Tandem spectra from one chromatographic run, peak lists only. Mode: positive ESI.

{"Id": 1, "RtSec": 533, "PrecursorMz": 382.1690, "peak_list": [[165.9784, 29], [166.9858, 23], [167.9805, 1], [168.9778, 1], [199.9663, 100], [200.9671, 8], [201.9640, 9], [256.2575, 1]]}

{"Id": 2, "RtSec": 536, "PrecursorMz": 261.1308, "peak_list": [[122.0591, 11], [144.0976, 10], [182.1512, 12], [186.0512, 8], [203.0676, 6], [217.0931, 11], [235.0906, 4], [236.1007, 8], [245.1198, 5], [246.1004, 4], [261.1334, 100]]}

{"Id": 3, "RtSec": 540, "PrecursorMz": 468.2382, "peak_list": [[137.1443, 6], [145.0846, 6], [149.1391, 9], [151.1463, 6], [163.1239, 7], [167.9930, 20], [169.1069, 9], [174.1083, 11], [175.1075, 9], [177.1664, 5], [189.1258, 46], [191.1429, 24], [193.1572, 6], [204.1449, 8], [221.1007, 8], [231.1769, 7], [245.1899, 51], [246.1959, 11], [258.0015, 6], [265.1986, 8], [288.2025, 6], [300.0515, 14], [303.1937, 6], [310.3099, 9], [356.1157, 100], [357.1223, 39], [358.1087, 7], [360.2179, 15], [364.3872, 7], [407.2268, 7], [424.3708, 5], [465.3207, 10], [466.3561, 5], [466.3999, 9], [466.4450, 14], [468.2449, 10]]}

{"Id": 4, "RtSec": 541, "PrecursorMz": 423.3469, "peak_list": [[95.0871, 26], [97.0976, 21], [103.0233, 32], [105.0730, 24], [108.0925, 21], [110.1038, 20], [150.1338, 19], [151.1499, 22], [163.1458, 20], [164.1684, 20], [167.9872, 17], [175.1484, 21], [185.1226, 16], [191.1757, 54], [193.1943, 15], [195.1149, 20], [202.1687, 15], [203.1443, 19], [207.2074, 16], [215.1908, 16], [219.1782, 16], [225.1689, 25], [229.2068, 16], [245.2272, 15], [275.2809, 17], [279.2131, 20], [285.2335, 21], [297.1478, 17], [298.3080, 18], [310.2154, 20], [339.2459, 23], [353.2021, 17], [367.3717, 17], [372.3811, 30], [405.3593, 17], [421.3513, 100]]}

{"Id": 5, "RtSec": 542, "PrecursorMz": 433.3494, "peak_list": [[109.0997, 18], [110.1118, 11], [121.1026, 16], [122.0828, 10], [131.0825, 7], [137.1386, 7], [145.1019, 8], [147.1187, 15], [160.1230, 9], [163.0586, 8], [163.1471, 8], [164.0594, 9], [167.0824, 8], [168.0616, 7], [169.1086, 9], [173.1002, 8], [175.1348, 10], [177.0681, 8], [177.1579, 17], [189.0746, 8], [205.1931, 10], [207.2097, 8], [215.1816, 18], [220.0260, 10], [227.2006, 7], [228.1824, 9], [242.2434, 8], [261.2365, 10], [266.2222, 7], [269.2400, 7], [290.1511, 8], [299.3137, 7], [366.2463, 8], [371.3599, 8], [431.3412, 47], [433.3479, 100]]}

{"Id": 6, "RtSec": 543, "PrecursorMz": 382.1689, "peak_list": [[102.0920, 2], [165.9790, 19], [166.9849, 10], [167.9759, 4], [169.1015, 1], [179.9955, 1], [181.0029, 3], [199.9667, 58], [200.9695, 5], [201.9618, 6], [213.9834, 9], [215.9833, 1], [228.2327, 3], [256.2625, 1], [298.3113, 100], [299.3150, 27], [300.3177, 5], [380.3471, 1], [380.3893, 25]]}

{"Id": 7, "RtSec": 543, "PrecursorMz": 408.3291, "peak_list": [[135.0259, 93], [135.1164, 40], [137.0358, 99], [143.0467, 57], [145.9675, 44], [151.1472, 65], [157.1007, 100], [169.1009, 41], [172.0459, 40], [172.2103, 47], [179.1819, 39], [183.1350, 41], [185.1031, 39], [186.1856, 42], [187.1473, 65], [188.1531, 68], [196.1169, 53], [201.1287, 44], [201.1666, 91], [224.1983, 58], [226.2139, 39], [227.7536, 37], [236.1313, 49], [242.9019, 40], [265.1777, 45], [275.2956, 47], [284.2899, 77], [300.1821, 53], [304.3084, 40], [319.3487, 39], [325.2870, 50], [333.3532, 46], [358.3602, 58], [366.3672, 66], [380.2461, 51], [406.4148, 73]]}

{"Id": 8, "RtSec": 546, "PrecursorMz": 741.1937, "peak_list": [[135.1148, 12], [148.1260, 9], [167.0557, 33], [195.0709, 10], [216.0738, 11], [221.0818, 22], [225.0450, 23], [226.0438, 10], [230.1161, 12], [239.0955, 23], [266.0356, 9], [267.0834, 11], [281.0518, 14], [285.0070, 15], [299.0657, 100], [300.0178, 10], [300.0602, 12], [301.0726, 9], [313.1617, 10], [320.1664, 9], [326.9843, 10], [341.0164, 26], [342.0172, 12], [344.9771, 11], [355.0734, 15], [356.0647, 10], [359.0276, 31], [406.3520, 12], [415.0263, 10], [416.0305, 11], [421.2163, 9], [504.0943, 9], [651.4028, 9], [737.3953, 12], [737.4902, 12], [739.5475, 9]]}

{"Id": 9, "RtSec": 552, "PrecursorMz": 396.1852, "peak_list": [[107.9995, 3], [135.1169, 2], [139.1458, 3], [139.9744, 3], [149.1358, 2], [155.0835, 4], [158.0822, 3], [165.9781, 24], [166.9840, 17], [167.9848, 4], [171.1370, 2], [185.1320, 2], [187.0838, 2], [188.1221, 3], [199.9662, 100], [200.0015, 2], [200.9633, 8], [201.1637, 3], [201.9622, 7], [209.1347, 3], [211.1540, 2], [213.1592, 2], [213.9833, 5], [228.2328, 7], [239.1757, 2], [256.2634, 6], [257.2607, 4], [285.3134, 2], [295.2406, 2], [298.2258, 3], [312.3172, 3], [328.2062, 2], [354.3744, 8], [393.3367, 4], [393.3714, 3], [394.3463, 6]]}

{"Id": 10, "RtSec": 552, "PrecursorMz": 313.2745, "peak_list": [[115.0967, 100], [116.1069, 55], [116.9795, 42], [128.1073, 59], [195.1382, 62], [270.2841, 93], [311.3086, 52]]}

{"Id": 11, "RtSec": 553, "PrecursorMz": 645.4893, "peak_list": [[109.1014, 5], [129.0620, 5], [157.0210, 6], [163.0284, 5], [177.0879, 100], [178.0941, 12], [180.0584, 4], [183.1131, 4], [187.1465, 4], [190.1244, 13], [193.1193, 30], [194.1189, 5], [226.0866, 4], [226.1203, 6], [245.1142, 4], [265.1711, 14], [266.1783, 4], [271.1630, 4], [286.1349, 10], [304.1620, 5], [309.2014, 23], [322.1550, 6], [337.2331, 20], [350.1568, 6], [353.2569, 5], [365.3494, 5], [378.2244, 16], [381.2124, 4], [397.2975, 8], [406.2347, 10], [469.3487, 13], [470.3550, 6], [475.0997, 4], [476.1989, 4], [537.3290, 4], [643.5150, 12]]}

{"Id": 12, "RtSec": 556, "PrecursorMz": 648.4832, "peak_list": [[123.1069, 11], [176.1135, 14], [190.1250, 71], [191.1276, 13], [196.1367, 11], [226.1249, 15], [227.1059, 23], [245.1219, 29], [258.1497, 16], [263.1281, 13], [277.1607, 12], [286.1442, 78], [287.1460, 20], [304.1539, 63], [305.1565, 22], [308.2999, 13], [322.1664, 62], [323.1576, 18], [332.2260, 19], [350.1560, 19], [360.2192, 28], [364.3541, 17], [365.3725, 14], [378.2286, 100], [379.2258, 19], [388.2761, 13], [406.2190, 37], [407.2302, 16], [424.2309, 12], [434.2895, 33], [435.2886, 11], [462.2838, 34], [490.3495, 19], [518.3417, 11], [646.4547, 11], [648.4892, 42]]}

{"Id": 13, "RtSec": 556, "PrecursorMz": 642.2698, "peak_list": [[100.0450, 4], [114.0899, 5], [125.1258, 4], [128.1105, 4], [131.0482, 3], [135.0820, 4], [142.1226, 11], [149.0456, 4], [159.1240, 6], [167.9964, 11], [168.0230, 5], [177.1071, 4], [182.1532, 13], [187.0359, 5], [191.1792, 4], [210.9640, 4], [225.0935, 4], [226.2232, 4], [237.2213, 4], [240.2372, 4], [245.2265, 4], [263.2305, 5], [269.1847, 4], [308.2627, 6], [308.2950, 100], [309.3008, 21], [310.2828, 4], [310.3047, 6], [322.2753, 4], [352.2412, 4], [367.2308, 4], [475.2808, 34], [476.2763, 12], [593.4868, 4], [597.5580, 4], [639.4735, 5]]}

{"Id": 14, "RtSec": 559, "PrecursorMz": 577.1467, "peak_list": [[117.0681, 16], [167.9888, 13], [175.0192, 25], [181.1235, 19], [187.1136, 100], [193.9740, 13], [196.0599, 16], [198.1232, 15], [211.1461, 13], [215.1865, 16], [232.1207, 13], [243.1771, 46], [243.2150, 14], [244.1762, 17], [251.0446, 37], [262.1152, 16], [280.2531, 18], [296.2816, 15], [301.2176, 22], [308.2556, 14], [339.0952, 16], [344.1779, 14], [354.0878, 24], [356.1115, 16], [357.1645, 14], [377.2722, 14], [395.2188, 16], [406.2180, 13], [410.1616, 94], [411.1650, 50], [431.3578, 13], [445.1385, 18], [454.1439, 15], [575.5074, 14], [575.5688, 15], [577.1474, 42]]}

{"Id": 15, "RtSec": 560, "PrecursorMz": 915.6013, "peak_list": [[107.0897, 1], [119.0880, 1], [131.0321, 1], [145.0448, 1], [145.1058, 1], [149.1350, 1], [185.1371, 1], [199.1551, 1], [207.0941, 1], [234.9920, 1], [259.9963, 1], [280.1198, 1], [287.1198, 1], [299.2562, 2], [317.1311, 1], [327.3033, 1], [328.2824, 1], [360.1856, 1], [361.1559, 1], [378.1519, 1], [378.1911, 1], [379.2260, 1], [395.2532, 1], [396.2203, 1], [438.2026, 1], [552.4942, 1], [629.2762, 1], [645.3511, 8], [646.3406, 2], [647.3534, 1], [673.3708, 4], [674.3745, 2], [684.4473, 1], [743.5020, 1], [903.9227, 1], [915.6005, 100]]}

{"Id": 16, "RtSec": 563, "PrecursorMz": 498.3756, "peak_list": [[105.0346, 13], [118.0713, 6], [121.0926, 7], [123.1176, 7], [128.0643, 9], [129.0170, 5], [129.0728, 42], [130.0726, 5], [137.0423, 53], [137.1255, 6], [138.0412, 7], [151.1624, 7], [153.0004, 5], [153.0387, 5], [163.0515, 13], [165.1012, 6], [172.0111, 6], [177.1640, 8], [179.1405, 6], [195.8395, 5], [207.1183, 100], [208.1208, 5], [217.1981, 5], [219.2109, 5], [221.1330, 6], [223.1164, 6], [241.1043, 16], [242.0981, 4], [251.0470, 5], [314.1927, 7], [382.3198, 6], [409.7906, 4], [428.8115, 5], [441.2154, 4], [482.3825, 4], [498.3785, 4]]}

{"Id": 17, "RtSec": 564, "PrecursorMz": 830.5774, "peak_list": [[117.0730, 7], [119.0879, 6], [124.0862, 7], [216.1161, 6], [242.1618, 7], [260.1746, 7], [264.2096, 5], [279.1624, 5], [290.1439, 5], [298.1555, 5], [305.1266, 7], [306.1680, 9], [307.1772, 10], [308.1668, 5], [311.0852, 5], [311.2451, 11], [316.1499, 5], [334.1736, 15], [336.1714, 5], [337.1378, 5], [352.1739, 7], [352.2025, 6], [435.3586, 5], [486.2791, 6], [537.4788, 5], [539.3808, 5], [651.2706, 6], [658.4377, 8], [661.5409, 5], [692.4227, 6], [770.5453, 20], [771.5472, 9], [814.5502, 5], [828.1143, 9], [828.5579, 15], [830.5812, 100]]}

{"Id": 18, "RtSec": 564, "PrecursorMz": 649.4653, "peak_list": [[149.0618, 6], [167.0675, 4], [177.0549, 5], [193.1520, 3], [195.0671, 6], [207.1234, 3], [213.0497, 3], [213.0757, 41], [214.0821, 3], [216.0509, 5], [223.1554, 4], [232.2535, 3], [294.1345, 15], [305.1775, 5], [323.1646, 4], [359.2330, 3], [361.1999, 4], [364.3510, 14], [365.2070, 4], [380.1867, 3], [423.1985, 7], [424.2137, 4], [477.3186, 11], [487.2270, 3], [535.3239, 10], [536.3163, 7], [536.3609, 4], [537.3377, 13], [538.2944, 3], [538.3542, 4], [589.4523, 13], [590.4467, 10], [591.4436, 5], [591.4918, 3], [647.4425, 33], [649.4635, 100]]}

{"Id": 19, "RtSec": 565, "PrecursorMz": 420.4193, "peak_list": [[95.0899, 15], [104.0270, 9], [111.1172, 6], [114.0910, 15], [124.1139, 9], [125.0959, 8], [134.1117, 7], [139.1101, 12], [145.0783, 10], [145.1792, 10], [147.0100, 7], [149.1306, 7], [157.1010, 9], [164.1464, 9], [182.1497, 11], [198.1887, 8], [209.1185, 11], [215.1807, 8], [218.1521, 9], [220.0156, 9], [223.2059, 9], [224.1983, 7], [236.2036, 8], [239.1743, 10], [251.1444, 8], [259.1926, 9], [282.2836, 9], [303.1815, 7], [338.2472, 7], [343.3103, 10], [345.6802, 8], [352.3059, 7], [357.2124, 13], [371.3677, 7], [418.4101, 17], [420.4168, 100]]}

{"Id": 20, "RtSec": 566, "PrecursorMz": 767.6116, "peak_list": [[99.0775, 15], [105.0727, 16], [118.0776, 15], [140.0907, 20], [151.1471, 13], [183.1181, 15], [196.0988, 17], [216.1446, 15], [246.1323, 15], [250.1581, 13], [256.0750, 18], [257.1861, 15], [258.1158, 13], [262.1405, 13], [280.1606, 17], [288.1331, 13], [290.1423, 16], [296.2551, 15], [303.2367, 15], [306.1285, 15], [308.1533, 100], [309.1610, 25], [311.1601, 19], [320.2320, 16], [326.1613, 26], [334.2463, 16], [340.2112, 13], [351.1473, 13], [420.2810, 16], [429.2671, 15], [438.2809, 28], [579.3492, 18], [603.2891, 15], [661.4545, 16], [720.5241, 23], [764.6949, 21]]}

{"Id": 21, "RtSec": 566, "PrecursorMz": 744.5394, "peak_list": [[111.1284, 2], [144.0613, 2], [150.0886, 3], [159.1091, 2], [168.0639, 3], [186.0763, 3], [204.0882, 4], [217.1677, 3], [244.1109, 2], [244.1324, 4], [260.1308, 5], [269.1038, 3], [281.1531, 2], [288.1235, 5], [290.1381, 10], [291.1432, 3], [305.1751, 3], [306.1281, 3], [308.1492, 12], [309.1551, 3], [323.2924, 3], [343.2005, 3], [460.2649, 7], [570.3939, 3], [572.3925, 15], [573.4011, 3], [630.4045, 3], [632.4106, 12], [633.4149, 2], [682.4796, 3], [684.5204, 17], [685.5163, 9], [686.5198, 4], [741.4990, 14], [742.5162, 17], [744.5381, 100]]}

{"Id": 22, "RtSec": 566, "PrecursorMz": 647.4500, "peak_list": [[109.0985, 7], [168.9993, 5], [175.1153, 5], [191.0120, 5], [191.1465, 6], [211.0599, 13], [212.0599, 6], [213.0745, 11], [213.1622, 5], [215.0449, 13], [215.1469, 6], [226.1081, 5], [227.1106, 6], [265.2482, 5], [282.2754, 5], [309.2975, 8], [315.3085, 5], [333.2003, 5], [363.1807, 10], [364.3598, 28], [365.3473, 6], [365.3959, 5], [391.2836, 7], [423.1980, 5], [435.2431, 5], [474.2995, 9], [475.3068, 14], [476.3094, 11], [535.3238, 19], [536.3206, 7], [537.3542, 7], [587.4286, 18], [588.4371, 8], [589.4582, 6], [643.4124, 5], [647.4490, 100]]}

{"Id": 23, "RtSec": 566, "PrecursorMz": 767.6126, "peak_list": [[109.1018, 10], [121.0983, 9], [142.1198, 8], [145.0998, 11], [159.1240, 10], [171.1202, 11], [172.0982, 9], [191.1406, 11], [200.9732, 9], [218.1076, 9], [272.1233, 9], [287.1696, 12], [290.1344, 9], [291.1442, 10], [306.1356, 11], [307.1391, 11], [308.1500, 100], [310.1468, 10], [353.2260, 10], [362.3641, 12], [366.1924, 11], [371.2510, 11], [376.3855, 11], [424.2717, 9], [455.3336, 9], [468.2903, 9], [547.2982, 12], [551.5205, 10], [579.3677, 11], [593.3773, 30], [705.4985, 22], [708.5299, 9], [719.5262, 13], [720.5480, 10], [765.5272, 8], [767.6052, 21]]}

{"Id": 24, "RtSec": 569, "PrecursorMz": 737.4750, "peak_list": [[129.0687, 2], [137.1016, 3], [145.0635, 2], [159.0723, 2], [169.0844, 2], [170.0800, 2], [180.1085, 2], [208.1318, 2], [225.1130, 2], [237.1400, 4], [265.1168, 2], [279.1320, 2], [280.1504, 3], [280.2635, 2], [282.1626, 2], [290.1419, 3], [297.1439, 2], [308.1460, 13], [318.1776, 2], [326.1567, 2], [332.2206, 2], [362.1960, 5], [373.2753, 2], [381.3311, 2], [399.2598, 2], [419.2285, 2], [433.2374, 2], [521.4042, 2], [575.4360, 4], [576.4289, 3], [702.6836, 2], [719.5189, 3], [720.5060, 2], [734.4490, 2], [735.4373, 5], [737.4762, 100]]}

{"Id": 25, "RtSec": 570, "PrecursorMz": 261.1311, "peak_list": [[150.0788, 11], [167.0788, 9], [176.8607, 7], [183.0952, 5], [184.0994, 8], [190.9723, 11], [207.1407, 5], [208.8919, 12], [261.1334, 100]]}

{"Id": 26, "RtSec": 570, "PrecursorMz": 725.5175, "peak_list": [[111.1038, 5], [111.1162, 7], [125.0801, 5], [133.0973, 5], [143.0827, 5], [161.1047, 5], [169.0907, 7], [174.1389, 6], [190.1340, 5], [207.1330, 5], [216.1364, 8], [226.1015, 5], [229.0354, 6], [231.0723, 7], [234.1447, 9], [235.0986, 6], [235.1561, 7], [246.1458, 7], [251.0999, 8], [262.1400, 11], [263.1315, 6], [263.2346, 5], [280.1570, 6], [290.1396, 11], [299.2540, 9], [308.1479, 65], [308.2867, 5], [309.1585, 11], [354.2333, 6], [470.3488, 6], [471.3496, 6], [483.2935, 28], [705.6105, 6], [723.4631, 18], [723.5192, 13], [725.5190, 100]]}

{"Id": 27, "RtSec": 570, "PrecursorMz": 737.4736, "peak_list": [[151.1093, 5], [164.1492, 5], [173.1547, 5], [177.0833, 5], [184.0844, 6], [207.1264, 7], [215.0986, 6], [237.0963, 6], [248.1224, 6], [249.0383, 5], [251.0881, 5], [261.2228, 6], [267.1060, 6], [282.1436, 5], [293.1982, 6], [297.1414, 7], [299.2624, 6], [308.1502, 38], [315.1395, 5], [326.1571, 6], [398.1151, 6], [409.2772, 5], [419.2643, 9], [487.3544, 4], [512.2831, 4], [575.4331, 15], [576.4285, 5], [577.5107, 9], [704.4487, 6], [710.6213, 5], [719.4759, 7], [719.5181, 16], [734.4327, 7], [734.4918, 6], [735.5234, 7], [737.4665, 100]]}

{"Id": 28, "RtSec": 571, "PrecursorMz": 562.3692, "peak_list": [[119.0860, 5], [135.1273, 4], [141.0697, 4], [149.1369, 6], [155.0775, 5], [201.0276, 4], [224.0719, 5], [225.0839, 5], [235.1495, 5], [247.1679, 4], [251.0221, 5], [251.0439, 10], [253.0524, 5], [259.0691, 4], [272.2331, 4], [282.2797, 5], [287.1420, 6], [306.1577, 4], [308.2914, 8], [310.3035, 7], [377.1381, 5], [377.1868, 10], [378.1789, 5], [393.2808, 4], [394.3343, 8], [404.3499, 4], [413.3654, 5], [437.2816, 4], [450.2918, 4], [463.3142, 4], [469.3097, 5], [503.3285, 7], [515.2381, 4], [543.4717, 6], [560.5685, 4], [562.3646, 100]]}

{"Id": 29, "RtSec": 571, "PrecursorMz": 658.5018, "peak_list": [[95.0830, 2], [109.1001, 2], [151.0756, 3], [153.0556, 3], [163.1319, 2], [173.0601, 3], [173.1169, 2], [179.0623, 3], [187.0770, 3], [192.1355, 2], [198.1269, 2], [207.0769, 3], [216.1284, 2], [225.0764, 5], [232.1762, 2], [234.1573, 2], [241.0834, 3], [251.1661, 2], [264.1293, 3], [280.1533, 2], [308.1843, 2], [432.2325, 14], [433.2442, 2], [434.2506, 4], [441.3565, 3], [511.3134, 2], [544.3608, 17], [545.3470, 3], [545.3699, 4], [546.2887, 2], [546.3806, 19], [547.3845, 12], [612.4771, 2], [655.5072, 3], [656.4854, 37], [658.4999, 100]]}

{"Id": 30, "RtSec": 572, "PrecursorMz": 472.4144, "peak_list": [[102.0859, 3], [107.0488, 26], [109.0976, 2], [112.1105, 12], [116.1058, 6], [135.1157, 2], [149.1307, 3], [160.1345, 3], [166.1792, 2], [189.1656, 4], [206.1549, 3], [214.2136, 3], [216.9682, 3], [217.1981, 2], [233.1894, 4], [242.7490, 2], [244.9756, 2], [251.1877, 2], [266.2860, 5], [283.2437, 3], [284.2971, 90], [285.2973, 27], [285.3332, 3], [286.2996, 5], [307.1045, 2], [342.2388, 2], [366.3713, 100], [367.3731, 17], [374.6761, 2], [385.3775, 2], [393.3993, 3], [406.7968, 3], [456.4657, 2], [469.3135, 2], [470.3487, 2], [472.4135, 14]]}

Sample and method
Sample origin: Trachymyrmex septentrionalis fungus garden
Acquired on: maXis
Extract: dichloromethane-methanol 2:1
Latitude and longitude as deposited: 34.58 N, 78.45 W
Method: reverse phase C18, ESI positive, maXis Q-TOF
Material: fungus garden
Study: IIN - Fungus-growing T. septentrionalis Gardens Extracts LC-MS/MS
